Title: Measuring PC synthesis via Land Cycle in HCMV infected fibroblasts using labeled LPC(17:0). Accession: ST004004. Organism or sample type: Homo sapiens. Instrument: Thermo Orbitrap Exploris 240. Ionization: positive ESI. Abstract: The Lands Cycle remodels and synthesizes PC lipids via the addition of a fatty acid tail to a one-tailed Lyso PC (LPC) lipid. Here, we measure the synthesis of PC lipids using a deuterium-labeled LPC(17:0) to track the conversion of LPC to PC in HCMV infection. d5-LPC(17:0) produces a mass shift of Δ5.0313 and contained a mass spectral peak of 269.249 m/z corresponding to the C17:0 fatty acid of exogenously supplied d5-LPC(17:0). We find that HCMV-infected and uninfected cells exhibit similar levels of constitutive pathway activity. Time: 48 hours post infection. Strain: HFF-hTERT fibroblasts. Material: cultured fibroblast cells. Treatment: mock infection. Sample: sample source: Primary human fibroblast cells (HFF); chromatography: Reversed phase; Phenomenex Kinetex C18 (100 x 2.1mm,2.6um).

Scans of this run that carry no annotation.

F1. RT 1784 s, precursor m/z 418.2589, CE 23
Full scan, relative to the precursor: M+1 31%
51.0356:61,55.0735:56,97.9135:54,174.9131:51,180.2076:49,202.0658:100,207.1260:54,228.9637:81,269.1741:51

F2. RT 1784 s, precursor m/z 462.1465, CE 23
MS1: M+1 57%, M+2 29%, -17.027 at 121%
50.0220:72,135.0511:70,189.9437:72,191.8380:70,200.1508:84,256.2727:71,259.2264:82,301.0483:100,429.4847:99,448.7711:86

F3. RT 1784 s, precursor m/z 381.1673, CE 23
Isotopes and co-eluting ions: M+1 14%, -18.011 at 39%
69.0382:5,76.0674:5,106.9478:5,228.9690:34,381.1674:100

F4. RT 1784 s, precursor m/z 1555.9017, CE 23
172.2236:56,202.0891:100,206.1229:57,228.9647:96,237.0044:57,448.6530:58,910.8567:64,1423.4591:72

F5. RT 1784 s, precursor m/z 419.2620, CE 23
51.5858:75,61.1353:68,71.4420:65,77.8551:72,109.2286:66,116.5934:69,142.3876:76,156.1602:82,203.8264:100,338.7916:68,351.4915:74,385.5483:71

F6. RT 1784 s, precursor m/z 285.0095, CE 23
57.1773:74,60.5659:70,63.7714:54,70.3405:63,75.2799:65,77.5403:59,79.2896:69,93.4680:61,96.8180:60,101.5886:64,228.9633:100

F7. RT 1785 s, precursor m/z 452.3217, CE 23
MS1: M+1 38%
54.0331:42,54.3036:37,58.2367:42,59.4850:37,62.6897:34,72.8794:33,80.7467:41,100.8478:44,101.7909:36,102.2611:39,157.3642:34,228.9624:100,314.4156:34

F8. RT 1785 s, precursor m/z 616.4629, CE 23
312.3884:100,363.1312:85,451.9340:86,491.8274:94,505.7567:94

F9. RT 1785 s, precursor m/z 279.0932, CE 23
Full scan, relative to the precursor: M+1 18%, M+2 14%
58.9347:4,59.0661:5,228.9622:9,266.9752:5,279.0931:100

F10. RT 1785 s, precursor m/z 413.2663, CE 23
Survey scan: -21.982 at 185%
77.8750:9,126.9273:10,137.1146:12,145.8218:11,202.0889:19,228.9672:22,232.8332:11,264.2423:10,265.8328:10,286.1005:10,292.3138:11,367.1243:10,375.2167:11,413.2661:100

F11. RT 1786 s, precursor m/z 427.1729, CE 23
63.9848:15,88.9782:17,138.9262:17,228.9664:18,278.0104:16,289.8228:16,290.8425:19,373.9017:17,427.1724:100

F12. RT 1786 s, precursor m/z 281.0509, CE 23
50.0532:28,64.9273:23,66.0676:24,82.0996:26,147.8178:30,148.9642:27,228.9669:100,259.1969:31,281.0521:61

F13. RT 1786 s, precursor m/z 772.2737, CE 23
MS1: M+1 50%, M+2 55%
168.7902:87,258.3171:100,343.9793:85,447.9580:96,763.1708:96

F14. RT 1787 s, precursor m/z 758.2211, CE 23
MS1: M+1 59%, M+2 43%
149.0452:13,167.0556:6,221.0849:15,225.0437:11,228.9652:6,239.0950:21,264.9803:5,281.0504:27,299.0616:100,341.0186:13,355.0701:42,359.0280:31,415.0370:38,429.0889:62,503.1073:54,533.7972:4,565.1382:5,580.1741:5,758.2197:6

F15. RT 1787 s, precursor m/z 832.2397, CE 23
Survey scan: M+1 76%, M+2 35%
221.0846:18,239.0952:14,242.8777:10,281.0515:11,299.0613:32,355.0699:100,355.2727:9,359.0284:15,415.0372:19,688.4398:10,725.7421:10

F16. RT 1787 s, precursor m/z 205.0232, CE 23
88.9781:17,138.9495:9,184.1324:9,205.0231:100

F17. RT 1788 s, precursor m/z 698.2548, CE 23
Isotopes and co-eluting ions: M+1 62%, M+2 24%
154.8041:49,221.0842:66,228.9660:65,276.8504:45,295.1029:100,303.9720:47,339.0279:47,417.8344:45

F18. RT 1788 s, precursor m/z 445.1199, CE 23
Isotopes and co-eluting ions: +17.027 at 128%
55.9542:55,60.0838:61,119.9516:55,142.0323:52,200.0370:53,208.8115:54,209.1202:53,228.9698:84,238.9239:58,358.9442:56,359.0287:100

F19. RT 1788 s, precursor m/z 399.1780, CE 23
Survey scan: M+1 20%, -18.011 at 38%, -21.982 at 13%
67.9143:2,108.0872:2,171.1812:2,173.0236:2,193.0960:2,202.0779:13,203.0829:2,206.8044:2,228.9633:4,300.0774:2,338.6878:2,399.1777:100

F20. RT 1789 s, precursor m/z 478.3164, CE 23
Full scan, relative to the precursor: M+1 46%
72.5823:21,77.3763:22,79.4366:22,87.7011:20,97.3966:19,104.2167:20,153.3776:29,202.0777:100,219.5202:22,228.9703:22

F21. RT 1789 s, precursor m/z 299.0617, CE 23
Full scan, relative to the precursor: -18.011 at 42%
103.1103:15,202.0780:74,225.1276:17,228.9657:100

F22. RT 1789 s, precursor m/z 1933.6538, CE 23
200.4265:24,202.0780:100,234.0872:25,671.7184:29,769.0941:24,1212.3019:26,1364.0913:25

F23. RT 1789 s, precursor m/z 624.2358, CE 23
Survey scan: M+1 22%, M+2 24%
68.9681:19,72.0928:18,202.0776:100,228.9662:41,407.3147:20,422.9526:19,522.5746:20

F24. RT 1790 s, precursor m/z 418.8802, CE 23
69.9487:14,101.1257:18,202.0773:100,203.0827:18,216.2605:15,216.9821:16,228.9655:32

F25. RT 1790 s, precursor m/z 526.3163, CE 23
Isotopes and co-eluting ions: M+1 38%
74.8838:21,88.9781:21,91.1146:17,109.9569:18,202.0781:100,228.9662:20,233.9866:22,300.2213:18,388.2831:19,420.8509:22,444.4438:19,486.0597:19

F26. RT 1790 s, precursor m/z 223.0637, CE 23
202.0779:84,223.0633:100

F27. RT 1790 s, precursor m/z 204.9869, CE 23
76.0109:13,88.9784:18,147.0861:14,162.8786:12,202.0777:86,204.9871:100

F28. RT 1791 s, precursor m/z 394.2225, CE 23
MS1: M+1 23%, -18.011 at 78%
88.9783:100,196.2468:70,224.7399:68,229.9547:82

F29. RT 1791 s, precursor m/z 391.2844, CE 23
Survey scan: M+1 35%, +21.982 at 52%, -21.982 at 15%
103.0977:45,153.1777:54,228.9662:100,349.0328:43

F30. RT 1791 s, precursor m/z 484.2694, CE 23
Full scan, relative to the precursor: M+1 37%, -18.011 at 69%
154.9229:23,203.0970:21,228.9691:65,429.1129:24,478.7257:25,484.2756:100
